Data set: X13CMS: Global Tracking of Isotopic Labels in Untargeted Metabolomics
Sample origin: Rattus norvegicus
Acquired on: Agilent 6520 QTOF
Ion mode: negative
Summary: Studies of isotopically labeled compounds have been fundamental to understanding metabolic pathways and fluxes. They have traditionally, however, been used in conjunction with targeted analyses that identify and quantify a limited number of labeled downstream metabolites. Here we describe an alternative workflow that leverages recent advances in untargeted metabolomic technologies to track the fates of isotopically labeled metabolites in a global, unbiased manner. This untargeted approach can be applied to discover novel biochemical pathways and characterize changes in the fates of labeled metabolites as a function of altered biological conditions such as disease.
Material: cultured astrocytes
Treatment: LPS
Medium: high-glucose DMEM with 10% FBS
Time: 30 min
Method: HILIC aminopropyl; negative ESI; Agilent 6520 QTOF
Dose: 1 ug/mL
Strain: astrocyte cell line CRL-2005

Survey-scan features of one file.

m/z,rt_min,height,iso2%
242.052,13.89,2.5e3,-
548.085,13.90,2.2e3,-
225.993,13.92,3.9e3,-
569.265,13.95,2.5e3,-
420.110,13.98,5.8e3,-
571.283,14.02,2.2e3,-
281.954,14.06,3.5e3,-
160.010,14.08,3.8e3,-
344.096,14.08,3.3e3,-
488.147,14.08,2.7e3,-
341.102,14.09,2.3e3,-
283.951,14.11,4.1e3,-
115.056,14.15,7.0e3,-
283.093,14.17,3.1e3,-
160.007,14.19,3.7e3,-
341.051,14.22,2.7e3,-
110.898,14.25,2.5e3,-
267.073,14.27,5.0e3,-
341.101,14.27,2.2e3,-
834.519,14.28,2.6e3,-
836.535,14.28,2.3e3,-
108.901,14.30,3.7e3,-
152.882,14.31,4.6e3,-
244.986,14.31,2.3e3,-
150.885,14.33,5.3e3,-
96.922,14.33,4.3e3,-
365.069,14.33,2.3e3,-
154.020,14.34,3.4e3,-
303.048,14.34,2.5e3,-
810.520,14.36,2.7e3,-
73.030,14.37,9.1e3,-
134.894,14.37,5.4e3,-
219.040,14.42,3.5e3,-
786.521,14.44,5.9e3,-
330.078,14.47,2.8e3,-
235.075,14.47,2.2e3,-
758.489,14.50,2.7e3,-
263.056,14.52,8.0e3,-
74.025,14.52,5.4e3,-
760.504,14.52,3.2e3,-
386.142,14.52,2.6e3,-
319.237,14.52,2.6e3,-
152.022,14.53,9.2e3,-
223.049,14.53,6.8e3,-
344.090,14.53,6.4e3,-
309.109,14.53,3.2e3,-
378.089,14.53,2.8e3,-
331.103,14.53,2.4e3,-
98.966,14.55,7.1e3,-
379.080,14.55,6.3e3,-
228.042,14.55,3.9e3,-
207.009,14.55,3.6e3,-
208.933,14.56,3.8e3,-
219.042,14.56,3.5e3,-
255.078,14.56,2.6e3,-
52.981,14.58,3.4e3,-
291.207,14.58,3.1e3,-
229.126,14.58,2.8e3,-
469.161,14.61,5.3e3,-
132.953,14.61,4.6e3,-
288.066,14.61,4.1e3,-
346.087,14.61,3.2e3,-
197.938,14.61,2.7e3,-
253.059,14.62,2.6e3,-
263.064,14.64,8.2e3,-
241.063,14.64,3.6e3,-
274.052,14.66,3.0e3,-
507.137,14.67,2.9e3,-
189.033,14.69,2.6e3,-
527.086,14.72,4.0e3,-
372.139,14.72,2.4e3,-
286.975,14.73,5.9e3,-
652.098,14.75,3.9e3,31
505.103,14.77,7.5e3,-
755.138,14.77,3.7e3,35
777.118,14.77,3.0e3,-
368.966,14.77,2.2e3,-
366.073,14.78,4.4e3,-
229.124,14.78,2.6e3,-
296.045,14.78,2.6e3,-
164.033,14.78,2.2e3,-
500.048,14.80,3.1e3,-
513.069,14.80,2.4e3,-
396.015,14.81,5.7e3,-
630.120,14.81,5.5e3,-
749.090,14.81,5.4e3,-
896.090,14.81,2.5e3,-
501.044,14.83,4.5e3,-
336.077,14.83,4.0e3,-
432.126,14.83,3.6e3,-
874.125,14.83,2.6e3,-
626.065,14.83,2.5e3,-
81.954,14.83,2.4e3,-
491.086,14.83,2.3e3,-
624.065,14.84,8.3e3,-
624.117,14.84,5.7e3,-
385.082,14.84,4.8e3,-
688.945,14.84,3.1e3,-
343.970,14.84,2.8e3,-
616.103,14.84,2.3e3,-
880.158,14.84,2.2e3,-
263.071,14.86,9.4e3,-
466.120,14.86,7.9e3,-
646.048,14.86,7.3e3,-
602.146,14.86,6.0e3,-
343.967,14.86,3.5e3,-
374.033,14.86,3.4e3,-
265.078,14.86,3.4e3,-
727.165,14.86,3.4e3,-
174.043,14.88,5.9e3,-
176.041,14.88,5.8e3,-
668.027,14.88,3.7e3,-
543.012,14.89,8.9e3,-
564.991,14.89,7.0e3,-
287.138,14.89,3.7e3,-
638.947,14.89,3.3e3,-
690.008,14.89,2.4e3,-
557.073,14.89,2.3e3,-
475.956,14.91,9.3e3,-
299.878,14.91,9.3e3,-
330.958,14.91,7.0e3,-
477.953,14.91,4.0e3,-
274.124,14.91,3.7e3,-
624.948,14.91,2.8e3,-
357.836,14.92,9.1e3,-
297.882,14.92,8.0e3,-
268.799,14.92,7.3e3,-
152.882,14.92,6.3e3,-
150.885,14.92,5.6e3,-
74.962,14.92,2.3e3,-
96.922,14.94,6.4e3,-
172.013,14.94,5.8e3,-
222.132,14.94,3.4e3,-
144.992,14.94,2.3e3,-
147.996,14.94,2.3e3,-
225.063,14.95,9.5e3,-
145.998,14.95,5.9e3,-
104.953,14.95,5.0e3,-
191.993,14.95,4.7e3,-
188.023,14.95,2.8e3,-
271.083,14.97,7.4e3,-
198.073,14.97,5.1e3,-
427.979,14.97,4.2e3,-
266.961,14.97,4.2e3,-
320.971,14.97,3.6e3,-
211.062,14.97,3.5e3,-
194.988,14.97,3.4e3,-
297.084,14.97,3.2e3,-
316.890,14.97,2.9e3,-
286.102,14.97,2.5e3,-
314.891,14.97,2.4e3,-
288.011,14.98,9.3e3,-
209.002,14.98,9.2e3,-
340.934,14.98,6.4e3,-
256.932,14.98,6.2e3,-
278.060,14.98,5.2e3,-
348.963,14.98,5.2e3,-
512.968,14.98,4.5e3,-
430.966,14.98,4.3e3,-
509.983,14.98,4.2e3,-
258.930,14.98,4.1e3,-
673.983,14.98,4.1e3,-
594.968,14.98,3.7e3,-
402.975,14.98,3.3e3,-
389.107,14.98,3.2e3,-
171.034,14.98,2.7e3,-
392.007,14.98,2.7e3,-
484.977,14.98,2.6e3,-
556.008,14.98,2.3e3,-
263.012,15.00,9.4e3,-
502.939,15.00,8.4e3,-
420.937,15.00,7.6e3,-
360.062,15.00,6.8e3,-
442.065,15.00,6.4e3,-
422.936,15.00,5.7e3,-
750.960,15.00,5.1e3,-
410.984,15.00,4.7e3,-
117.975,15.00,3.9e3,-
591.979,15.00,3.8e3,-
676.973,15.00,3.8e3,-
376.078,15.00,3.2e3,-
803.983,15.00,2.7e3,-
294.088,15.00,2.5e3,-
638.008,15.00,2.4e3,-
341.106,15.00,2.3e3,-
509.020,15.02,6.8e3,-
524.067,15.02,5.3e3,-
606.069,15.02,5.1e3,-
832.953,15.02,4.6e3,-
831.952,15.02,3.3e3,-
719.992,15.02,2.6e3,-
574.989,15.03,9.8e3,-
701.017,15.03,8.7e3,-
492.987,15.03,5.8e3,-
912.953,15.03,5.5e3,-
281.980,15.03,3.2e3,-
967.989,15.03,3.0e3,-
617.022,15.03,2.5e3,-
872.954,15.03,2.5e3,-
427.017,15.05,8.7e3,-
994.959,15.05,4.6e3,-
586.965,15.05,4.4e3,-
181.062,15.05,3.6e3,-
458.076,15.05,3.4e3,-
885.985,15.05,3.1e3,-
781.017,15.05,2.9e3,-
1160.963,15.05,2.6e3,-
529.986,15.05,2.6e3,-
1036.960,15.05,2.5e3,-
688.070,15.06,5.2e3,-
843.972,15.06,3.3e3,-
540.078,15.06,3.0e3,-
1049.988,15.06,3.0e3,-
693.998,15.06,2.8e3,-
1254.965,15.06,2.7e3,-
699.024,15.06,2.4e3,-
954.954,15.06,2.2e3,-
801.986,15.08,3.1e3,-
1077.964,15.08,3.0e3,-
1242.959,15.08,2.5e3,-
1052.973,15.08,2.5e3,-
857.998,15.08,2.4e3,-
770.073,15.09,4.8e3,-
504.977,15.09,4.2e3,-
739.994,15.09,3.7e3,-
852.071,15.09,2.8e3,-
1008.980,15.09,2.5e3,-
1351.972,15.09,2.2e3,-
704.071,15.11,3.2e3,-
1311.968,15.11,2.6e3,-
447.981,15.11,2.4e3,-
1200.971,15.11,2.4e3,-
773.480,15.11,2.4e3,-
1400.985,15.11,2.3e3,-
981.500,15.11,2.3e3,-
321.077,15.12,4.2e3,-
786.037,15.12,3.3e3,-
1090.982,15.12,2.8e3,-
1487.963,15.12,2.6e3,-
1075.511,15.12,2.3e3,-
1498.969,15.12,2.2e3,-
821.996,15.14,3.7e3,-
1457.972,15.14,2.5e3,-
1338.986,15.14,2.5e3,-
1023.993,15.14,2.5e3,-
939.995,15.14,2.4e3,-
926.976,15.14,2.4e3,-
1008.478,15.14,2.4e3,-
732.982,15.14,2.3e3,-
1334.977,15.16,3.3e3,-
1510.983,15.16,2.8e3,-
591.022,15.16,2.5e3,-
586.973,15.17,3.7e3,-
1240.981,15.17,3.6e3,-
198.066,15.17,3.0e3,-
865.022,15.17,2.9e3,-
1159.968,15.17,2.8e3,-
1464.985,15.17,2.4e3,-
1348.459,15.17,2.2e3,-
1026.018,15.19,3.4e3,-
995.965,15.19,2.9e3,-
1269.992,15.19,2.7e3,-
1007.479,15.19,2.6e3,-
1048.481,15.19,2.5e3,-
1172.464,15.19,2.4e3,-
1063.497,15.19,2.4e3,-
1281.981,15.20,3.0e3,-
1279.987,15.20,2.9e3,-
1318.510,15.20,2.6e3,-
1089.478,15.20,2.6e3,-
1149.999,15.20,2.5e3,-
1374.988,15.20,2.5e3,-
1486.980,15.20,2.4e3,-
1475.976,15.20,2.2e3,-
622.078,15.22,3.1e3,-
1118.000,15.22,2.5e3,-
940.497,15.22,2.3e3,-
773.487,15.23,2.5e3,-
1482.994,15.23,2.4e3,-
1310.995,15.23,2.3e3,-
1282.971,15.25,2.7e3,-
1296.985,15.25,2.3e3,-
1190.002,15.25,2.3e3,-
1265.488,15.27,3.6e3,-
1454.000,15.27,2.5e3,-
1371.523,15.28,2.6e3,-
891.514,15.30,2.9e3,-
1034.518,15.30,2.5e3,-
993.515,15.30,2.4e3,-
1364.979,15.30,2.3e3,-
365.264,15.30,2.3e3,-
1281.012,15.31,3.4e3,-
1108.015,15.31,2.7e3,-
1279.998,15.31,2.5e3,-
786.029,15.33,4.2e3,-
1499.986,15.33,3.0e3,-
1359.502,15.33,2.7e3,-
663.053,15.33,2.6e3,-
1253.483,15.33,2.5e3,-
973.013,15.34,5.0e3,-
785.506,15.34,4.4e3,-
1293.001,15.34,3.1e3,-
1347.651,15.34,2.4e3,-
940.015,15.36,2.5e3,-
832.950,15.38,2.6e3,-
1171.480,15.38,2.5e3,-
1339.990,15.38,2.4e3,-
1024.005,15.38,2.3e3,-
1330.020,15.39,5.0e3,-
1265.650,15.39,2.6e3,-
1049.480,15.39,2.4e3,-
1231.997,15.39,2.3e3,-
1320.660,15.39,2.3e3,-
1167.018,15.41,4.5e3,-
1453.023,15.41,3.9e3,-
986.000,15.41,3.5e3,-
1254.456,15.41,3.0e3,-
1495.010,15.41,2.6e3,-
1036.003,15.41,2.3e3,-
1066.998,15.42,8.3e3,-
932.015,15.42,5.8e3,-
809.011,15.42,4.8e3,-
1359.002,15.42,4.6e3,-
1417.992,15.42,3.5e3,-
1465.000,15.42,3.1e3,-
1359.535,15.42,2.8e3,-
1211.005,15.42,2.6e3,-
1428.993,15.44,4.2e3,-
1413.009,15.44,2.8e3,-
1512.997,15.44,2.7e3,-
1540.987,15.44,2.4e3,-
1445.009,15.44,2.4e3,-
867.511,15.45,7.8e3,-
838.526,15.45,6.0e3,-
1166.532,15.45,5.5e3,-
891.011,15.45,5.2e3,-
1183.495,15.45,4.3e3,-
1319.005,15.45,4.3e3,-
1282.980,15.45,2.7e3,-
1593.995,15.45,2.6e3,-
1209.022,15.45,2.4e3,-
1084.533,15.47,7.7e3,-
1125.531,15.47,6.8e3,-
1440.997,15.47,3.7e3,-
1366.988,15.47,2.5e3,-
1320.331,15.47,2.5e3,-
1022.507,15.47,2.4e3,-
1188.004,15.47,2.3e3,-
1008.983,15.47,2.3e3,-
908.512,15.48,8.9e3,-
1264.995,15.48,8.3e3,-
1137.011,15.48,4.5e3,-
1230.992,15.48,4.2e3,-
839.014,15.48,3.8e3,-
1178.013,15.48,3.4e3,-
1535.017,15.48,3.2e3,-
1347.476,15.48,2.8e3,-
1191.014,15.48,2.5e3,-
1256.002,15.48,2.4e3,-
1113.012,15.50,1.0e4,-
879.529,15.50,9.1e3,-
1154.016,15.50,8.9e3,-
950.012,15.50,8.2e3,-
1346.993,15.50,5.7e3,-
1266.485,15.50,3.5e3,-
994.978,15.50,3.1e3,-
1045.524,15.50,2.2e3,-
1032.012,15.52,8.0e3,-
1014.017,15.52,5.1e3,-
1511.992,15.52,3.6e3,-
1402.003,15.52,2.9e3,-
1400.515,15.52,2.9e3,-
1284.985,15.52,2.7e3,-
1520.000,15.52,2.6e3,-
1219.008,15.53,4.6e3,-
786.032,15.53,3.6e3,-
1522.998,15.53,3.2e3,-
1445.996,15.53,3.0e3,-
130.053,15.53,2.7e3,-
1150.005,15.53,2.6e3,-
1117.021,15.53,2.3e3,-
785.005,15.55,9.1e3,-
1289.029,15.55,8.3e3,-
768.011,15.55,4.1e3,-
1484.998,15.55,2.6e3,-
1538.997,15.55,2.4e3,-
1551.990,15.55,2.3e3,-
949.513,15.56,8.3e3,-
1055.013,15.56,4.9e3,-
1383.001,15.56,3.8e3,-
1482.517,15.56,2.3e3,-
1113.515,15.58,6.6e3,-
921.022,15.58,5.5e3,-
1331.012,15.58,3.5e3,-
1055.516,15.58,2.9e3,-
1327.999,15.58,2.6e3,-
1002.533,15.59,1.0e4,-
1166.027,15.59,8.5e3,-
1148.998,15.59,5.3e3,-
1328.339,15.59,2.6e3,-
